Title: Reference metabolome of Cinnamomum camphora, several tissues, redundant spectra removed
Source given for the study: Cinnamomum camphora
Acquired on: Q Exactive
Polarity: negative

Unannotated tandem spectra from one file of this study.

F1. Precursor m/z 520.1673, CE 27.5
#Product m/z	Int. %
122.036	9
152.035	100
153.038	4
329.139	2

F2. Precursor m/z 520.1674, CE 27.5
#Product m/z	Int. %
59.013	4
61.987	100
193.050	3

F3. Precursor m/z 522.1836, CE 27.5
#Product m/z	Int. %
59.013	3
61.987	100
71.013	2
431.265	2
449.276	2

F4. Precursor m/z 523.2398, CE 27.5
#Product m/z	Int. %
58.005	4
59.013	100
61.987	7
71.013	69
72.992	3
73.028	10
83.013	3
85.028	10
87.008	6
89.023	79
101.023	42
113.023	10
119.034	5
125.024	2
131.034	31
149.045	68
150.048	3
161.045	4
177.019	2
191.055	14
331.177	4
463.216	5

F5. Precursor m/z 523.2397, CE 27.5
#Product m/z	Int. %
59.013	86
61.987	8
71.013	68
73.028	15
83.013	7
85.028	24
87.008	9
89.023	44
99.008	11
101.023	48
113.023	25
119.034	9
125.023	6
131.034	33
149.045	24
161.045	35
179.055	8
191.056	16
221.066	39
331.176	100
332.179	12
463.218	19

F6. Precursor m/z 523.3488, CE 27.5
#Product m/z	Int. %
55.018	2
59.013	100
61.987	22
71.013	31
73.028	12
83.012	5
85.028	14
87.008	2
89.023	7
99.008	6
101.023	23
111.007	3
113.023	12
161.045	15
209.118	2
301.274	2
331.211	3
361.292	3
463.258	4
463.327	72
464.332	12
523.354	12

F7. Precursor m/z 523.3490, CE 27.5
#Product m/z	Int. %
59.013	100
61.987	7
71.013	18
73.028	6
83.013	3
85.028	9
89.023	5
99.008	3
101.023	15
113.023	9
161.045	10
331.214	2
463.327	63
464.330	9

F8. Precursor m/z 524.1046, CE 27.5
#Product m/z	Int. %
59.013	33
61.987	100
71.013	19
73.028	5
85.028	8
89.023	12
101.023	14
113.023	6
124.015	4
131.034	8
137.060	4
149.045	6
161.045	7
221.066	7
243.030	4
271.024	5
314.043	8
315.050	5
331.177	11
332.179	8
461.109	15
464.221	4

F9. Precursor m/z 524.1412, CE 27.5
#Product m/z	Int. %
59.013	3
61.987	100
71.013	2
89.023	2

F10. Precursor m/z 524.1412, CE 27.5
#Product m/z	Int. %
59.013	3
61.987	100
71.013	2
89.023	2

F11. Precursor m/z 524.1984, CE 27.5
#Product m/z	Int. %
61.987	100
75.007	2
138.019	5

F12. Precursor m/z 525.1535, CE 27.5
#Product m/z	Int. %
59.013	21
61.987	100
71.013	8
73.028	4
75.007	15
85.028	5
89.023	12
93.033	8
101.023	10
121.028	7
123.044	9
137.023	16
145.029	4
153.054	8
164.047	6
175.039	6
179.070	15
190.027	4
205.050	6
279.066	9
294.089	4
309.113	12

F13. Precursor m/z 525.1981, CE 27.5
#Product m/z	Int. %
59.013	36
61.987	8
71.013	23
89.023	26
101.023	19
113.023	8
124.016	45
131.034	12
132.021	9
134.036	14
137.096	6
139.039	100
149.045	22
160.016	52
163.076	7
175.039	65
181.086	9
193.050	19
240.042	7
298.085	8
313.108	15
333.191	7

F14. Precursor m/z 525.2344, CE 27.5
#Product m/z	Int. %
59.013	93
61.987	51
71.013	24
85.028	9
89.023	13
101.023	16
113.023	9
132.021	18
134.036	22
137.023	13
137.060	58
139.112	13
160.016	86
161.045	9
175.039	93
182.058	26
183.102	56
193.050	27
197.081	45
359.135	16
465.231	9
525.235	100

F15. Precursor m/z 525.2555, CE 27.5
#Product m/z	Int. %
59.013	100
61.987	15
71.013	71
73.028	8
85.028	11
89.023	99
101.023	50
113.023	14
119.034	8
131.034	49
132.020	10
134.037	9
149.045	83
160.016	36
175.039	38
176.043	8
183.103	8
191.056	28
193.051	12
240.043	10
298.086	11
313.108	21

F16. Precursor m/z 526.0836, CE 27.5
#Product m/z	Int. %
59.012	2
61.987	61
107.013	2
151.003	10
154.022	2
178.998	5
243.029	6
255.030	16
271.025	37
272.030	4
300.027	72
301.034	38
302.038	4
463.088	100
464.091	14

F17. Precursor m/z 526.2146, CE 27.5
#Product m/z	Int. %
61.987	100

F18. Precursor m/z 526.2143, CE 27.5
#Product m/z	Int. %
61.987	100
123.044	4
153.055	4
175.039	3
301.035	2
337.093	4

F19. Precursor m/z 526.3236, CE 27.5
#Product m/z	Int. %
59.012	3
61.987	100
219.081	5

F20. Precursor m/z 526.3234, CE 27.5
#Product m/z	Int. %
61.987	100

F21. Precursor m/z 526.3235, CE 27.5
#Product m/z	Int. %
59.013	2
61.987	100

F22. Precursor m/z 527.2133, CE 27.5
#Product m/z	Int. %
59.012	18
61.987	24
71.013	8
73.028	4
83.013	5
85.028	3
89.023	3
101.023	5
123.044	6
124.016	46
125.024	4
139.039	100
139.112	6
140.043	3
153.055	5
181.122	4
183.102	10
205.050	4
225.113	6
243.123	4
509.201	4
527.212	63

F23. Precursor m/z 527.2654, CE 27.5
#Product m/z	Int. %
135.044	10
147.045	8
148.052	8
149.060	4
172.052	3
187.076	4
191.071	7
256.147	14
274.157	100
275.161	9
289.181	79
290.184	7

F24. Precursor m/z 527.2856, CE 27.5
#Product m/z	Int. %
59.013	7
71.013	5
89.023	4
101.023	5
111.081	9
167.106	2
177.128	2
179.107	2
195.139	7
253.093	16
291.197	100
292.200	11
527.282	2

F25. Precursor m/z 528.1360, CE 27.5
#Product m/z	Int. %
61.987	100

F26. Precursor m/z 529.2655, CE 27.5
#Product m/z	Int. %
57.033	13
59.013	100
61.987	10
71.013	83
73.028	19
83.013	8
85.028	26
87.008	10
89.023	52
95.013	6
99.008	7
101.023	48
109.065	21
113.023	27
119.034	20
135.117	12
159.029	6
161.045	25
289.181	35
333.119	17
469.244	69
470.248	11

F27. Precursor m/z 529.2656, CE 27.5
#Product m/z	Int. %
59.013	100
61.987	37
71.013	67
72.992	7
73.028	8
75.008	18
85.028	21
89.023	83
99.008	5
101.023	34
113.023	26
119.034	28
125.023	5
131.034	7
143.034	6
149.045	12
161.045	9
179.055	15
191.055	7
397.223	6
485.276	17
529.259	15

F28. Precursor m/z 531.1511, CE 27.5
#Product m/z	Int. %
59.013	22
61.987	15
71.013	19
101.023	11
133.029	16
134.036	79
135.045	14
137.023	16
145.029	34
149.060	21
160.016	32
161.024	35
175.039	41
178.026	39
179.034	12
192.042	14
193.050	79
209.060	17
253.050	100
323.077	47
337.093	38
531.153	24

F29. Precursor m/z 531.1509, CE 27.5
#Product m/z	Int. %
59.013	12
61.987	7
71.013	15
73.028	5
85.028	6
89.023	6
101.023	9
101.060	11
113.023	5
117.033	31
119.049	9
145.029	100
146.032	4
161.045	5
163.039	13
190.027	4
205.050	9
223.061	4
265.072	4
367.103	9
399.238	7
531.149	4

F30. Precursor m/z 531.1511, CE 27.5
#Product m/z	Int. %
59.013	22
61.987	15
71.013	19
101.023	11
133.029	16
134.036	79
135.045	14
137.023	16
145.029	34
149.060	21
160.016	32
161.024	35
175.039	41
178.026	39
179.034	12
192.042	14
193.050	79
209.060	17
253.050	100
323.077	47
337.093	38
531.153	24

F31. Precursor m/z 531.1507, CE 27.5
#Product m/z	Int. %
59.013	14
71.013	14
73.028	5
85.028	8
89.023	6
101.023	11
132.021	7
134.036	55
137.023	10
148.052	8
149.060	15
160.016	29
161.045	5
163.076	6
175.039	28
178.026	35
193.050	100
194.053	5
323.077	5
337.093	34
399.238	8
531.159	10

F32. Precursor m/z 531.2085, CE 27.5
#Product m/z	Int. %
59.013	100
61.987	7
71.013	52
73.028	20
85.028	19
89.023	34
97.028	8
101.023	41
103.039	34
119.035	16
119.049	54
125.023	39
148.052	38
163.039	48
163.060	32
163.075	14
190.026	17
205.050	13
247.082	10
281.067	8
307.104	23
367.104	16

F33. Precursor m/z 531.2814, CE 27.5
#Product m/z	Int. %
57.033	20
59.013	16
61.987	15
71.013	17
73.028	3
75.007	4
83.013	5
85.028	100
89.023	9
101.023	11
111.008	3
113.023	4
129.018	80
131.034	4
149.045	4
161.045	5
173.008	35
327.254	4
357.265	21
399.239	8
487.293	5
531.275	10

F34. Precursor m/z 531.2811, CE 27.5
#Product m/z	Int. %
57.033	11
59.013	100
71.013	96
73.028	21
83.013	9
85.028	35
87.007	11
89.023	42
99.008	9
101.023	51
109.065	20
113.023	37
119.034	10
131.034	11
149.044	8
159.029	9
161.045	45
193.159	17
291.197	34
333.119	20
471.260	56
472.264	10

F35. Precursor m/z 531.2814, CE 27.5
#Product m/z	Int. %
57.033	6
59.013	100
61.987	56
71.013	68
73.028	7
83.013	5
85.028	20
89.023	79
96.959	14
99.008	6
101.023	37
113.023	21
119.034	22
125.023	6
129.019	8
131.034	9
143.034	5
149.045	15
161.045	12
179.055	15
399.238	6
531.280	25

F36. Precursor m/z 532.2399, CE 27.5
#Product m/z	Int. %
59.013	3
61.987	100
71.013	2

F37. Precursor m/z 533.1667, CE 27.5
#Product m/z	Int. %
59.013	29
61.987	15
71.013	24
73.028	8
83.013	4
85.028	9
89.023	15
99.008	7
101.023	13
113.023	6
117.034	9
132.021	21
134.036	21
145.029	24
160.016	92
161.019	5
175.039	100
176.043	7
193.050	27
353.233	5
371.244	12
533.165	48

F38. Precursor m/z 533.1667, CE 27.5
#Product m/z	Int. %
59.013	29
61.987	15
71.013	24
73.028	8
83.013	4
85.028	9
89.023	15
99.008	7
101.023	13
113.023	6
117.034	9
132.021	21
134.036	21
145.029	24
160.016	92
161.019	5
175.039	100
176.043	7
193.050	27
353.233	5
371.244	12
533.165	48

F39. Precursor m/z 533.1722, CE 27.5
#Product m/z	Int. %
85.028	11
87.007	4
93.033	4
127.039	2
129.018	3
191.020	3
191.055	100
192.059	4

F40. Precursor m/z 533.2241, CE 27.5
#Product m/z	Int. %
55.018	1
57.033	2
59.013	19
71.013	22
72.992	1
73.028	11
83.013	3
85.028	8
89.023	14
95.012	1
99.008	12
101.023	15
113.023	5
123.080	2
125.023	1
131.034	2
161.045	2
177.127	3
191.055	3
195.139	2
221.118	1
533.224	100

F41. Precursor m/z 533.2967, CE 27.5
#Product m/z	Int. %
59.013	100
431.266	2
473.276	7

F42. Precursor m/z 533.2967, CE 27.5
#Product m/z	Int. %
58.005	3
59.013	77
71.013	30
72.992	3
73.028	4
83.013	3
85.028	9
89.023	28
101.023	18
109.065	4
113.023	11
119.034	12
143.034	3
161.045	5
179.055	4
231.212	18
293.213	12
311.222	4
327.122	4
463.176	5
473.276	100
474.279	17

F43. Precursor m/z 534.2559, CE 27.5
#Product m/z	Int. %
61.987	100

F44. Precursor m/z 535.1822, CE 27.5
#Product m/z	Int. %
59.013	15
61.987	7
71.013	10
85.028	5
89.023	6
101.023	6
108.021	5
117.034	6
132.021	24
133.029	7
134.036	40
145.029	13
149.060	5
160.016	100
161.024	17
175.039	95
176.044	7
190.027	5
193.050	42
205.050	5
235.060	12
535.183	82

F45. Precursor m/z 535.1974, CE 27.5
#Product m/z	Int. %
61.987	5
117.034	5
121.029	3
132.021	6
133.029	12
134.036	69
135.045	22
136.016	3
137.024	8
139.039	3
147.044	3
148.053	3
149.060	7
151.039	2
160.016	16
161.024	11
175.039	11
178.026	4
179.034	17
193.050	33
520.173	5
535.197	100

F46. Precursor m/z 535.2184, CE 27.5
#Product m/z	Int. %
59.013	39
61.987	17
71.013	32
85.028	6
89.023	46
101.023	18
113.023	14
119.034	17
125.023	15
135.044	19
149.995	4
161.045	4
163.039	100
164.043	5
168.006	6
178.063	71
179.055	8
179.069	8
193.086	69
194.090	5
341.124	10
373.165	8

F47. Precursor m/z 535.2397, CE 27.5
#Product m/z	Int. %
59.013	100
61.987	11
71.013	72
73.028	15
85.028	19
87.007	21
89.023	89
101.023	63
113.023	30
119.034	31
123.044	8
131.034	9
143.034	8
145.029	14
160.016	13
161.045	19
167.034	8
175.039	19
179.056	60
221.066	19
373.260	16
517.172	9

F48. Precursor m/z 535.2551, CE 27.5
#Product m/z	Int. %
59.013	4
71.013	3
117.034	30
119.049	9
145.029	100
146.032	4
163.039	8
535.252	58

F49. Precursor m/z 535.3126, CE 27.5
#Product m/z	Int. %
59.013	19
61.987	4
71.013	11
85.028	6
88.987	4
89.023	6
101.023	8
117.034	28
119.049	8
133.029	25
135.044	7
145.029	100
146.032	5
161.024	80
162.027	4
163.039	10
167.034	4
182.021	13
197.045	16
355.249	5
373.260	9
535.315	61

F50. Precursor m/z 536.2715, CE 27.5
#Product m/z	Int. %
61.987	100

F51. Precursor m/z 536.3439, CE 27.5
#Product m/z	Int. %
58.005	6
59.013	100
71.013	65
72.992	7
85.028	11
87.008	4
89.023	94
101.023	45
113.023	29
119.034	47
131.034	5
143.034	7
149.044	5
161.045	6
179.055	19
225.222	22
271.228	16
326.270	51
327.274	7
356.281	10
374.291	14
536.344	60

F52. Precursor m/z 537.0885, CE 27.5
#Product m/z	Int. %
59.013	11
60.992	14
71.012	4
88.987	100
89.023	2
101.023	3
107.013	2
151.003	8
178.998	2
243.030	4
255.030	8
271.025	20
300.027	37
301.035	26
302.039	2
447.093	75
448.097	9

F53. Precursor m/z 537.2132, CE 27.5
#Product m/z	Int. %
59.012	5
61.987	14
71.012	5
121.028	4
132.021	12
133.029	8
134.036	39
135.044	18
137.023	6
147.044	3
149.060	4
160.016	40
161.024	12
175.039	34
178.027	3
179.034	16
193.050	18
207.066	4
249.076	4
405.285	3
522.189	3
537.213	100

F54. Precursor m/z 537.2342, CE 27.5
#Product m/z	Int. %
59.013	19
61.987	93
71.013	9
87.007	4
89.023	4
93.033	4
101.023	5
119.013	7
121.029	6
135.045	4
137.023	8
147.008	9
149.024	14
163.039	6
164.047	11
175.003	41
190.026	98
191.031	7
205.050	92
206.054	7
223.061	15
537.233	100

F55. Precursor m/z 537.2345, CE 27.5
#Product m/z	Int. %
59.013	19
61.987	29
71.013	13
75.007	7
88.987	20
89.023	24
93.033	10
101.023	9
121.028	6
123.044	6
125.024	5
137.023	23
147.008	5
149.024	10
164.047	9
175.003	29
190.027	73
205.050	73
223.060	11
375.275	9
519.202	7
537.234	100

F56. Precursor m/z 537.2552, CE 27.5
#Product m/z	Int. %
57.033	11
59.013	100
61.987	21
71.013	58
72.992	11
73.028	17
83.013	13
85.028	29
89.023	20
101.023	47
113.023	20
125.023	49
145.029	9
151.039	9
161.024	7
161.044	21
315.088	7
315.181	11
345.193	12
477.235	96
477.305	7
478.239	16

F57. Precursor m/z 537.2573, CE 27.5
#Product m/z	Int. %
59.013	100
61.987	67
71.013	89
72.992	17
73.028	22
75.008	9
83.013	14
85.028	29
89.023	80
101.023	68
113.023	37
119.034	30
125.024	13
161.024	16
161.044	28
167.034	13
179.055	48
221.066	11
357.265	13
375.274	25
477.235	51
537.256	13

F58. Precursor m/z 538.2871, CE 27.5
#Product m/z	Int. %
59.013	4
61.987	100
71.013	2
88.987	6
89.023	3
145.029	3
190.027	5
191.030	3
205.050	4
206.053	3

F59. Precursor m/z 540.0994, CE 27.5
#Product m/z	Int. %
59.013	16
61.987	100
71.013	10
75.007	25
88.987	17
89.023	10
101.023	9
123.044	8
134.036	9
160.015	8
175.039	12
178.026	8
193.050	21
243.030	16
271.024	17
285.040	11
314.043	37
315.050	9
341.068	16
451.103	12
477.103	70
478.108	8

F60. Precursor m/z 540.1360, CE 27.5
#Product m/z	Int. %
59.012	3
61.987	76
71.012	3
123.044	32
133.029	17
135.044	13
150.031	2
153.055	48
161.024	100
162.027	6
165.055	3
177.055	3
179.034	14
323.077	21
477.140	68
478.144	11
493.184	2

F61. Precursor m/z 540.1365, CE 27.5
#Product m/z	Int. %
59.013	9
61.987	100
71.013	4
101.023	2
123.044	14
153.055	15
479.322	3

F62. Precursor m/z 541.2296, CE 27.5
#Product m/z	Int. %
59.013	23
61.987	58
71.013	5
73.028	5
75.007	5
83.013	8
85.028	2
101.023	4
101.060	2
123.044	92
124.048	4
139.112	9
151.039	3
153.055	100
154.058	5
175.040	3
181.122	3
183.102	11
225.113	11
243.124	7
387.166	7
541.229	56

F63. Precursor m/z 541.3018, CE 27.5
#Product m/z	Int. %
59.013	4
61.987	3
71.013	7
83.049	4
85.028	3
87.008	3
89.023	2
101.023	4
113.023	3
161.045	3
163.112	3
165.128	2
209.118	100
210.121	8
221.066	2
227.128	12
